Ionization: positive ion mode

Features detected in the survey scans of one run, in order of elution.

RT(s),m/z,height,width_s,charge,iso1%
1017,558.482,9.6e1,23,-,-
1017,423.359,8.8e1,3,-,-
1017,499.408,8.7e1,3,-,-
1017,425.375,8.5e1,13,-,-
1017,690.674,6.5e1,8,-,-
1017,502.411,6.5e1,13,-,-
1017,687.594,6.1e1,4,-,-
1017,581.478,6.0e1,5,-,-
1017,369.311,4.9e1,12,-,-
1017,664.481,4.0e1,7,-,-
1017,519.464,1.0e2,5,-,-
1017,505.447,9.7e1,4,-,-
1017,545.474,7.6e1,4,-,-
1017,557.097,4.2e1,3,-,-
1017,359.243,4.0e1,3,-,-
1018,535.494,1.1e2,3,-,-
1018,517.447,8.6e1,6,-,-
1018,544.477,8.5e1,6,-,-
1018,699.599,8.3e1,4,-,-
1018,464.414,7.5e1,5,-,-
1018,678.679,7.4e1,4,-,-
1018,519.142,6.6e1,3,-,-
1018,688.676,5.6e1,5,-,-
1018,589.521,1.1e2,4,-,-
1018,495.461,9.4e1,6,-,-
1018,509.475,9.3e1,7,-,-
1018,466.422,8.8e1,7,-,-
1018,447.366,8.6e1,4,-,-
1018,532.466,8.5e1,8,-,-
1018,698.602,8.2e1,7,-,-
1018,504.453,7.5e1,5,-,-
1018,717.578,6.4e1,8,-,-
1018,551.190,6.1e1,5,-,-
1018,576.434,4.3e1,4,-,-
1019,602.545,1.1e2,3,-,-
1019,726.618,6.9e1,6,-,-
1020,605.554,1.2e2,6,-,-
1020,455.388,9.7e1,3,-,-
1020,684.602,9.3e1,6,-,-
1020,745.595,6.0e1,7,-,-
1020,660.501,5.6e1,5,-,-
1020,402.302,5.3e1,10,-,-
1020,832.248,5.2e1,8,-,-
1020,658.640,4.9e1,3,-,-
1020,471.368,7.3e1,12,-,-
1020,833.247,5.2e1,19,-,-
1021,618.592,1.1e2,2,-,-
1021,561.478,1.1e2,4,-,-
1021,670.580,9.7e1,6,-,-
1021,355.290,3.8e1,6,-,-
1021,934.728,3.1e1,3,-,-
1021,569.471,1.1e2,5,-,-
1021,415.300,8.9e1,13,-,-
1022,646.627,1.1e2,4,-,-
1022,746.574,1.1e2,55,-,-
1022,441.369,1.0e2,5,-,-
1022,435.372,8.4e1,5,-,-
1022,377.309,5.4e1,6,-,-
1022,583.591,5.2e1,6,-,-
1022,689.655,4.8e1,5,-,-
1022,834.247,3.9e1,7,-,-
1022,487.386,1.2e2,10,-,-
1022,700.577,1.2e2,2,-,-
1022,521.476,1.2e2,15,-,-
1022,605.570,1.1e2,12,-,-
1022,627.531,1.0e2,4,-,-
1022,513.415,9.9e1,5,-,-
1022,511.495,7.4e1,19,-,-
1022,539.418,6.5e1,5,-,-
1022,733.549,5.3e1,7,-,-
1022,427.391,5.1e1,9,-,-
1023,480.437,1.2e2,12,-,-
1023,519.460,1.2e2,8,-,-
1023,523.489,1.1e2,8,-,-
1023,588.544,1.1e2,6,-,-
1023,526.536,9.8e1,24,-,-
1023,393.318,9.6e1,4,-,-
1023,920.726,5.9e1,13,-,-
1023,718.571,5.2e1,3,-,-
1023,498.495,5.2e1,5,-,-
1023,832.633,5.1e1,4,-,-
1023,731.587,4.6e1,3,-,-
1023,517.443,1.2e2,3,-,-
1023,650.651,1.2e2,9,-,-
1023,616.578,1.1e2,7,-,-
1023,506.460,1.1e2,27,-,-
1023,684.600,1.1e2,5,-,-
1023,530.450,1.1e2,7,-,-
1023,509.481,9.7e1,2,-,-
1023,501.416,9.0e1,6,-,-
1023,406.334,8.3e1,5,-,-
1023,525.517,7.4e1,7,-,-
1023,395.337,7.1e1,7,-,-
1023,747.585,6.4e1,4,-,-
1023,193.159,5.8e1,3,-,-
1023,352.312,5.1e1,4,-,-
1023,755.655,4.5e1,4,-,-
1023,523.399,4.0e1,4,-,-
1024,642.559,1.2e2,4,-,-
1024,654.579,9.9e1,10,-,-
1024,495.464,9.7e1,4,-,-
1024,322.311,9.6e1,4,-,-
1024,744.593,9.1e1,15,-,-
1024,638.642,8.7e1,7,-,-
1024,471.371,7.2e1,8,-,-
1024,431.334,6.4e1,4,-,-
1024,250.179,6.1e1,4,-,-
1024,657.546,1.1e2,3,-,-
1024,532.473,1.1e2,12,-,-
1024,599.503,1.0e2,6,-,-
1024,450.400,8.6e1,12,-,-
1024,610.631,8.5e1,7,-,-
1024,554.468,8.0e1,10,-,-
1024,625.531,7.9e1,10,-,-
1024,516.442,7.8e1,12,-,-
1024,102.088,7.8e1,10,-,-
1024,462.395,7.5e1,24,-,-
1024,384.347,5.5e1,6,-,-
1024,251.189,3.6e1,5,-,-
1024,783.669,3.1e1,4,-,-
1025,551.532,1.2e2,7,-,-
1025,558.482,1.2e2,3,-,-
1025,670.590,1.1e2,20,-,-
1025,545.465,1.1e2,6,-,-
1025,481.442,1.1e2,8,-,-
1025,547.492,1.1e2,9,-,-
1025,582.598,1.1e2,7,-,-
1025,645.550,1.1e2,6,-,-
1025,393.319,1.1e2,25,-,-
1025,394.341,1.0e2,5,-,-
1025,515.424,1.0e2,18,-,-
1025,476.412,8.7e1,5,-,-
1025,567.565,8.4e1,7,-,-
1025,436.385,7.9e1,21,-,-
1025,474.393,7.4e1,2,-,-
1025,511.395,6.5e1,10,-,-
1025,570.598,4.2e1,3,-,-
1025,251.183,3.3e1,8,-,-
1025,579.556,1.2e2,8,-,-
1025,493.440,1.2e2,18,-,-
1025,379.311,1.1e2,4,-,-
1025,479.430,1.1e2,10,-,-
1025,633.582,1.1e2,7,-,-
1025,575.524,1.0e2,8,-,-
1025,712.633,9.4e1,15,-,-
1025,429.319,9.3e1,9,-,-
1025,685.565,8.5e1,5,-,-
1025,596.504,7.4e1,5,-,-
1025,448.383,7.1e1,5,-,-
1025,497.478,6.8e1,8,-,-
1025,498.500,6.1e1,3,-,-
1025,433.355,5.7e1,14,-,-
1026,554.558,1.2e2,17,-,-
1026,540.444,1.0e2,8,-,-
1026,544.472,9.6e1,17,-,-
1026,664.669,9.6e1,8,-,-
1026,674.653,9.3e1,11,-,-
1026,597.507,8.3e1,15,-,-
1026,660.511,7.7e1,5,-,-
1026,369.319,5.5e1,11,-,-
1026,920.709,5.4e1,3,-,-
1026,377.312,5.2e1,3,-,-
1026,349.295,4.9e1,6,-,-
1026,834.640,3.9e1,6,-,-
1026,535.493,1.2e2,7,-,-
1026,619.577,1.2e2,8,-,-
1026,700.565,1.1e2,4,-,-
1026,451.394,1.1e2,24,-,-
1026,495.446,1.1e2,4,-,-
1026,423.360,1.0e2,10,-,-
1026,597.615,6.7e1,22,-,-
1026,397.343,6.3e1,14,-,-
1026,832.249,5.5e1,16,-,-
1026,359.238,4.3e1,4,-,-
1026,906.745,4.2e1,6,-,-
1026,834.257,3.9e1,8,-,-
1027,517.431,1.2e2,4,-,-
1027,479.424,1.2e2,12,-,-
1027,273.168,1.1e2,21,-,-
1027,411.357,8.3e1,9,-,-
1027,371.299,7.9e1,5,-,-
1027,420.349,7.2e1,6,-,-
1027,652.689,4.9e1,3,-,-
1027,510.494,1.2e2,10,-,-
1027,455.400,1.1e2,4,-,-
1027,568.481,1.1e2,16,-,-
1027,565.549,1.0e2,3,-,-
1027,488.400,8.2e1,8,-,-
1027,403.306,6.9e1,14,-,-
1027,583.600,5.5e1,7,-,-
1027,716.690,5.3e1,8,-,-
1027,635.442,4.8e1,6,-,-
1027,684.209,3.1e1,6,-,-
1028,461.383,1.1e2,8,-,-
1028,559.488,1.1e2,12,-,-
1028,640.565,1.0e2,5,-,-
1028,449.382,1.0e2,41,-,-
1028,540.549,1.0e2,12,-,-
1028,509.480,9.6e1,5,-,-
1028,583.496,9.2e1,8,-,-
